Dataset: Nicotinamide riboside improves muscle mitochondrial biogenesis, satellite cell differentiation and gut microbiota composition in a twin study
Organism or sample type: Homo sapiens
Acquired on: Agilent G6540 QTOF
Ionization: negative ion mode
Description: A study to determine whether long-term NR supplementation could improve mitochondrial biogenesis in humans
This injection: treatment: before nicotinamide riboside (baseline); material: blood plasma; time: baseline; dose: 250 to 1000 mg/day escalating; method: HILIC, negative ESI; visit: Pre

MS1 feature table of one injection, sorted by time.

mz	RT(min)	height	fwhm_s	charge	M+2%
326.991	8.52	1.0e3	28	-	-
846.999	8.53	8.1e2	9	-	-
537.001	8.53	7.6e2	10	-	-
424.994	8.53	7.6e2	10	-	-
294.986	8.55	8.0e2	15	-	-
617.002	8.55	7.6e2	20	-	-
440.996	8.56	8.9e2	46	-	-
256.986	8.56	8.5e2	11	-	-
420.996	8.56	8.0e2	12	-	-
368.993	8.58	8.1e2	15	-	-
523.002	8.58	7.7e2	4	-	-
426.985	8.58	7.7e2	6	-	-
309.000	8.60	8.7e2	5	-	-
565.002	8.60	8.1e2	13	-	-
302.991	8.60	7.9e2	9	-	-
414.998	8.60	7.8e2	10	-	-
244.988	8.61	1.1e3	10	-	-
186.104	8.61	8.0e2	7	-	-
300.994	8.61	7.7e2	8	-	-
482.994	8.61	7.6e2	7	-	-
602.998	8.63	9.0e2	6	-	-
544.992	8.63	8.5e2	3	-	-
434.995	8.63	8.3e2	28	-	-
322.995	8.63	8.0e2	11	-	-
428.996	8.63	7.7e2	9	-	-
456.995	8.64	1.0e3	11	-	-
560.998	8.64	8.8e2	13	-	-
502.995	8.65	7.6e2	9	-	-
162.839	8.65	7.6e2	34	-	-
300.991	8.67	8.2e2	19	-	-
298.999	8.67	8.0e2	4	-	-
450.995	8.67	8.0e2	32	-	-
637.006	8.67	7.8e2	41	-	-
418.990	8.68	1.0e3	6	-	-
370.996	8.68	9.1e2	6	-	-
338.996	8.68	7.7e2	11	-	-
314.991	8.69	9.9e2	19	-	-
350.992	8.70	9.9e2	23	-	-
402.999	8.70	7.8e2	6	-	-
506.994	8.70	7.6e2	11	-	-
294.987	8.71	8.1e2	13	-	-
697.004	8.71	7.6e2	15	-	-
470.993	8.72	8.1e2	6	-	-
300.996	8.72	7.7e2	4	-	-
482.994	8.73	7.6e2	4	-	-
356.993	8.74	9.0e2	10	-	-
382.996	8.74	8.3e2	9	-	-
440.997	8.76	8.3e2	28	-	-
376.988	8.76	8.2e2	18	-	-
473.000	8.78	1.1e3	38	-	-
490.993	8.78	8.2e2	28	-	-
388.991	8.79	8.8e2	11	-	-
580.992	8.79	7.8e2	6	-	-
392.996	8.81	7.9e2	3	-	-
374.991	8.82	9.4e2	37	-	-
468.994	8.82	8.2e2	4	-	-
483.001	8.82	7.8e2	4	-	-
448.999	8.83	7.7e2	18	-	-
326.993	8.84	9.5e2	9	-	-
356.998	8.84	9.4e2	5	-	-
438.997	8.84	8.2e2	9	-	-
572.997	8.84	7.7e2	20	-	-
418.995	8.85	8.4e2	21	-	-
361.000	8.85	8.0e2	10	-	-
226.995	8.85	7.7e2	6	-	-
422.997	8.86	1.1e3	12	-	-
522.996	8.86	7.8e2	17	-	-
452.997	8.87	9.1e2	22	-	-
356.995	8.87	8.3e2	5	-	-
420.992	8.87	8.2e2	4	-	-
432.995	8.87	8.1e2	51	-	-
244.986	8.89	1.0e3	16	-	-
575.000	8.89	9.0e2	10	-	-
536.999	8.89	8.4e2	15	-	-
458.991	8.90	9.6e2	7	-	-
372.994	8.93	9.4e2	24	-	-
338.994	8.95	8.9e2	7	-	-
584.999	8.95	8.2e2	15	-	-
582.997	8.95	8.0e2	9	-	-
358.995	8.96	1.0e3	59	-	-
408.993	8.97	9.5e2	20	-	-
549.003	8.97	7.6e2	12	-	-
318.985	8.98	1.1e3	16	-	-
506.992	8.98	8.5e2	17	-	-
576.999	8.98	8.5e2	15	-	-
600.995	8.98	8.1e2	6	-	-
386.993	8.98	7.8e2	6	-	-
480.996	8.99	7.9e2	12	-	-
378.999	9.00	7.7e2	15	-	-
321.000	9.01	1.1e3	13	-	-
420.996	9.01	7.7e2	9	-	-
368.996	9.02	8.1e2	4	-	-
729.004	9.02	8.0e2	24	-	-
118.993	9.04	8.4e2	18	-	-
412.995	9.04	8.4e2	13	-	-
488.997	9.04	8.0e2	32	-	-
119.035	9.05	9.5e2	4	-	-
504.992	9.05	8.9e2	4	-	-
582.994	9.05	8.7e2	17	-	-
654.992	9.05	8.2e2	6	-	-
389.006	9.05	7.6e2	7	-	-
352.993	9.06	9.8e2	8	-	-
376.990	9.06	9.0e2	23	-	-
341.003	9.06	8.5e2	4	-	-
324.997	9.07	7.8e2	10	-	-
418.994	9.07	7.6e2	10	-	-
504.999	9.09	7.7e2	9	-	-
274.994	9.10	8.5e2	11	-	-
502.993	9.10	8.4e2	24	-	-
663.003	9.10	7.6e2	6	-	-
392.995	9.11	8.5e2	9	-	-
476.994	9.11	7.6e2	14	-	-
452.998	9.13	8.6e2	12	-	-
294.985	9.13	7.6e2	13	-	-
450.994	9.14	8.7e2	14	-	-
423.002	9.14	8.4e2	8	-	-
400.991	9.16	8.0e2	16	-	-
650.998	9.16	8.0e2	12	-	-
288.994	9.17	8.6e2	10	-	-
636.996	9.17	8.1e2	12	-	-
468.991	9.18	9.1e2	19	-	-
259.001	9.18	8.2e2	20	-	-
338.993	9.18	7.8e2	9	-	-
388.994	9.18	7.8e2	17	-	-
296.997	9.19	8.3e2	14	-	-
342.989	9.19	7.9e2	10	-	-
570.995	9.20	8.1e2	17	-	-
634.999	9.20	7.7e2	11	-	-
307.001	9.20	7.6e2	5	-	-
356.996	9.21	1.1e3	17	-	-
244.989	9.21	1.0e3	6	-	-
423.003	9.21	9.3e2	9	-	-
705.003	9.21	8.5e2	18	-	-
769.006	9.22	8.2e2	8	-	-
314.990	9.24	8.8e2	12	-	-
470.995	9.24	7.7e2	13	-	-
400.999	9.24	7.7e2	17	-	-
616.997	9.25	7.7e2	12	-	-
350.991	9.26	8.6e2	19	-	-
567.003	9.27	8.3e2	6	-	-
406.994	9.28	9.8e2	22	-	-
569.002	9.29	8.8e2	7	-	-
472.999	9.29	8.2e2	61	-	-
466.996	9.29	7.6e2	34	-	-
456.996	9.30	9.5e2	23	-	-
474.986	9.30	7.6e2	6	-	-
388.998	9.31	7.7e2	5	-	-
406.996	9.32	8.5e2	29	-	-
483.002	9.33	8.1e2	10	-	-
284.997	9.33	7.8e2	3	-	-
546.997	9.33	7.8e2	6	-	-
548.993	9.34	8.6e2	11	-	-
376.989	9.35	8.5e2	17	-	-
324.990	9.35	7.6e2	6	-	-
338.992	9.37	8.9e2	6	-	-
522.998	9.37	8.4e2	34	-	-
324.992	9.37	8.0e2	10	-	-
417.001	9.38	9.0e2	8	-	-
490.994	9.38	8.5e2	6	-	-
572.995	9.38	8.3e2	7	-	-
320.992	9.38	7.7e2	6	-	-
318.986	9.40	7.6e2	20	-	-
450.995	9.41	8.5e2	13	-	-
384.993	9.41	8.4e2	7	-	-
488.993	9.41	8.0e2	12	-	-
454.997	9.41	7.7e2	8	-	-
370.997	9.42	8.3e2	18	-	-
440.996	9.43	9.3e2	17	-	-
484.990	9.43	7.9e2	7	-	-
194.989	9.44	1.1e3	31	-	-
296.997	9.44	8.0e2	10	-	-
492.995	9.44	7.6e2	13	-	-
422.996	9.45	8.7e2	10	-	-
332.999	9.45	8.7e2	7	-	-
418.991	9.45	7.6e2	19	-	-
423.004	9.46	9.4e2	9	-	-
300.993	9.47	8.0e2	8	-	-
554.999	9.49	9.0e2	32	-	-
516.994	9.50	8.4e2	7	-	-
292.984	9.50	8.2e2	7	-	-
456.993	9.51	8.4e2	11	-	-
320.998	9.51	7.9e2	28	-	-
747.005	9.51	7.7e2	34	-	-
647.004	9.52	7.6e2	21	-	-
588.998	9.54	8.1e2	29	-	-
490.991	9.54	8.1e2	7	-	-
416.994	9.54	8.1e2	19	-	-
598.992	9.54	7.9e2	8	-	-
636.997	9.55	7.9e2	4	-	-
530.997	9.55	7.9e2	22	-	-
378.995	9.56	7.9e2	13	-	-
635.006	9.56	7.7e2	5	-	-
553.000	9.57	8.6e2	28	-	-
370.996	9.58	9.9e2	3	-	-
356.995	9.60	1.0e3	20	-	-
390.996	9.60	8.5e2	26	-	-
376.995	9.60	7.7e2	4	-	-
324.993	9.61	8.8e2	18	-	-
565.000	9.61	8.7e2	5	-	-
502.994	9.61	8.1e2	9	-	-
